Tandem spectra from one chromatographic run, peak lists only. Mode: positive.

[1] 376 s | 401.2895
dominant (> 25 %): 57.071, 71.086, 81.070, 83.086, 85.102, 95.086, 97.029, 109.101, 283.262
intermediate (5–25 %): 55.055, 67.055, 69.034, 69.071, 97.101, 99.044, 109.028, 123.117, 127.039

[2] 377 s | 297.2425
dominant (> 25 %): 81.070, 95.086, 183.138
intermediate (5–25 %): 57.034, 57.071, 67.055, 69.070, 71.086, 83.086, 93.070, 97.101, 107.086, 109.101, 121.101, 123.117, 135.117, 141.127, 169.159

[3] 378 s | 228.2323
dominant (> 25 %): 228.232
intermediate (5–25 %): 57.071, 74.061, 88.076, 102.092
minor (≤ 5 %): 67.055, 69.070, 71.050, 71.086, 83.086, 85.102, 95.086, 97.101, 100.076, 109.101, 116.107, 130.123, 144.138

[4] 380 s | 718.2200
dominant (> 25 %): 718.218
intermediate (5–25 %): 235.094, 505.111, 657.188
minor (≤ 5 %): 80.085, 121.101

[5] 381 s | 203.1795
dominant (> 25 %): 95.086, 107.086, 109.101, 121.101, 147.117, 203.179
intermediate (5–25 %): 67.055, 69.070, 81.070, 93.070, 105.070, 119.086, 123.117, 133.101, 135.117, 161.132, 175.148
minor (≤ 5 %): 84.960

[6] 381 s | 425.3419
dominant (> 25 %): 81.070, 95.086, 105.070, 107.086, 109.101, 119.086, 121.101, 133.101, 135.117, 137.132, 147.117, 149.133, 161.132, 163.148, 175.148, 177.164, 189.163, 191.179

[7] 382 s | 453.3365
dominant (> 25 %): 81.070, 93.070, 95.086, 105.070, 107.086, 109.101, 119.086, 121.101, 133.101, 135.117, 145.101, 147.117, 175.148, 187.148, 189.164, 201.164, 213.164
intermediate (5–25 %): 219.174

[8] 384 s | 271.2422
dominant (> 25 %): 81.070, 95.086, 107.086, 109.101, 121.101, 123.117, 135.117, 147.117, 149.132, 161.132, 163.148, 175.148, 189.164, 201.163, 215.179, 271.242
intermediate (5–25 %): 93.070, 119.086

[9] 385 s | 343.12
dominant (> 25 %): 286.083, 301.107
intermediate (5–25 %): 302.110, 310.083, 325.107, 328.094, 343.118
minor (≤ 5 %): 64.089, 244.073, 259.097, 283.096, 313.069

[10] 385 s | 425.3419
dominant (> 25 %): 69.070, 81.070, 95.086, 105.070, 107.086, 109.101, 119.086, 121.101, 133.101, 135.117, 145.101, 147.117, 149.132, 161.132, 173.132, 175.148, 187.148, 189.164

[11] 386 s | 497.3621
dominant (> 25 %): 497.360
intermediate (5–25 %): 81.070, 83.086, 95.086, 105.070, 107.086, 109.102, 119.086, 121.101, 123.117, 133.101, 135.117, 147.116, 175.148, 184.169, 189.164, 201.164, 203.179

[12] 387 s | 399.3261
dominant (> 25 %): 81.070, 95.086, 109.101, 123.117, 137.132
intermediate (5–25 %): 57.071, 67.055, 69.070, 83.086, 107.086, 121.101, 135.117, 147.117, 149.132, 161.132, 173.132, 175.148, 203.179

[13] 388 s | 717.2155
dominant (> 25 %): 63.974, 519.127, 717.215
intermediate (5–25 %): 63.970, 657.192
minor (≤ 5 %): 51.041, 69.070, 207.959, 276.908, 327.264, 505.108, 520.128

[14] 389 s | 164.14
dominant (> 25 %): 113.964, 164.143
intermediate (5–25 %): 72.938, 90.948, 107.086, 131.974
minor (≤ 5 %): 81.070, 93.070, 121.101

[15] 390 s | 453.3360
dominant (> 25 %): 81.070, 93.070, 95.086, 107.086, 109.101, 119.085, 121.101, 133.101, 135.117, 145.101, 147.117, 159.117, 161.133, 175.148, 187.148, 189.163, 201.164, 453.339

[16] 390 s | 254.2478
dominant (> 25 %): 55.055, 57.071, 69.070, 71.086, 81.070, 83.086, 95.086, 97.101, 100.076, 114.091, 121.101, 135.117
intermediate (5–25 %): 97.065, 107.086, 109.101, 111.081, 111.117, 219.210

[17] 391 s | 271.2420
dominant (> 25 %): 81.070, 95.086, 107.086, 109.101, 121.101, 149.132, 161.132, 163.148, 175.148, 201.164, 215.179, 271.242
intermediate (5–25 %): 119.086, 133.101, 135.117, 147.117, 173.133, 187.148

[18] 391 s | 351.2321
dominant (> 25 %): 81.070, 135.044, 227.106
intermediate (5–25 %): 69.070, 95.086, 105.070, 117.070, 123.044, 137.133, 149.060, 228.110
minor (≤ 5 %): 107.049

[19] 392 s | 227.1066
dominant (> 25 %): 107.049, 123.044, 135.044, 227.107
intermediate (5–25 %): 91.055, 105.070, 116.972, 117.070, 121.065, 149.060, 181.101
minor (≤ 5 %): 83.086, 95.086, 136.047, 157.101, 171.117, 209.096

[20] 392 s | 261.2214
dominant (> 25 %): 67.055, 79.055, 81.070, 93.070, 95.086, 107.086, 109.101, 119.086, 121.101, 133.101, 135.117, 145.101, 149.133, 161.132, 163.148, 173.132, 243.211, 261.221

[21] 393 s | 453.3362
dominant (> 25 %): 69.071, 81.070, 95.086, 107.086, 109.102, 119.086, 121.101, 123.117, 133.101, 135.117, 147.117, 159.116, 161.133, 175.148, 187.148, 189.164, 201.164, 453.342

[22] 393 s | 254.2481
dominant (> 25 %): 55.055, 57.071, 69.071, 71.086, 81.070, 83.086, 95.086, 97.102, 100.076, 107.086, 114.092, 121.101, 135.117
intermediate (5–25 %): 67.055, 109.101, 111.117, 149.133, 219.211

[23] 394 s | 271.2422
dominant (> 25 %): 81.070, 95.086, 107.086, 109.101, 119.086, 159.117, 161.132, 201.164, 215.179, 271.242
intermediate (5–25 %): 69.070, 121.101, 133.101, 147.117, 149.132, 163.148, 173.132, 175.148

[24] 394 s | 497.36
dominant (> 25 %): 497.361
intermediate (5–25 %): 65.902, 81.070, 95.086, 107.086, 109.101, 119.086, 133.101, 313.215
minor (≤ 5 %): 57.070, 65.898, 69.070, 105.070, 123.117, 135.117, 161.132, 187.148, 479.347

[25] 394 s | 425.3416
dominant (> 25 %): 69.071, 81.070, 95.086, 107.086, 109.101, 119.086, 121.101, 123.117, 133.101, 135.117, 147.117, 149.132, 161.133, 175.148, 187.148, 189.164, 201.164, 203.143

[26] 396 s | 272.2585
dominant (> 25 %): 55.055, 57.071, 69.070, 71.086, 83.086, 95.086, 97.102
intermediate (5–25 %): 67.055, 81.070, 93.070, 100.076, 107.086, 109.101, 111.117, 114.092, 121.101, 135.117, 149.132

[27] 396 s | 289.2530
dominant (> 25 %): 149.133, 163.148
intermediate (5–25 %): 81.070, 93.070, 95.086, 107.086, 109.102, 121.101, 123.117, 135.117, 164.152, 289.253
minor (≤ 5 %): 67.055, 69.071, 147.117, 161.133, 175.148

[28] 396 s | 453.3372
dominant (> 25 %): 95.086, 107.086, 109.102, 119.086, 121.101, 161.133, 189.164, 407.332, 453.337
intermediate (5–25 %): 123.117, 133.101, 135.117, 147.117, 149.133, 175.148, 187.148, 217.159, 435.327

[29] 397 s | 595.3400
dominant (> 25 %): 495.241, 511.272, 529.283, 531.298
intermediate (5–25 %): 480.217, 496.248, 512.275, 513.253, 530.287, 532.302
minor (≤ 5 %): 481.216, 494.231, 497.253, 514.262, 571.324

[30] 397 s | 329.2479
dominant (> 25 %): 95.086, 283.242
intermediate (5–25 %): 81.070, 105.070, 107.086, 109.101, 121.101, 135.117, 147.117, 159.117, 161.133, 173.133, 175.148, 187.148, 189.164, 201.164, 284.245, 329.247

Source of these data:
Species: Euphorbiaceae
MS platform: Q-Exactive Plus
Preparation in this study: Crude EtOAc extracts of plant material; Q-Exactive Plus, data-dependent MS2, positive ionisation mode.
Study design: A collection of crude ethyl acetate extracts from New Caledonian Euphorbiaceae plant species, profiled by untargeted LC-MS/MS for natural product discovery and molecular networking. Each run is a different plant sample, so there is no designed comparison between conditions.
Sample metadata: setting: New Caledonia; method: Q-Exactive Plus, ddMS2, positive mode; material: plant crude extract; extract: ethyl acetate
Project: New Caledonian Euphorbiaceae part1
Tags: euphorbiaceae, new-caledonia
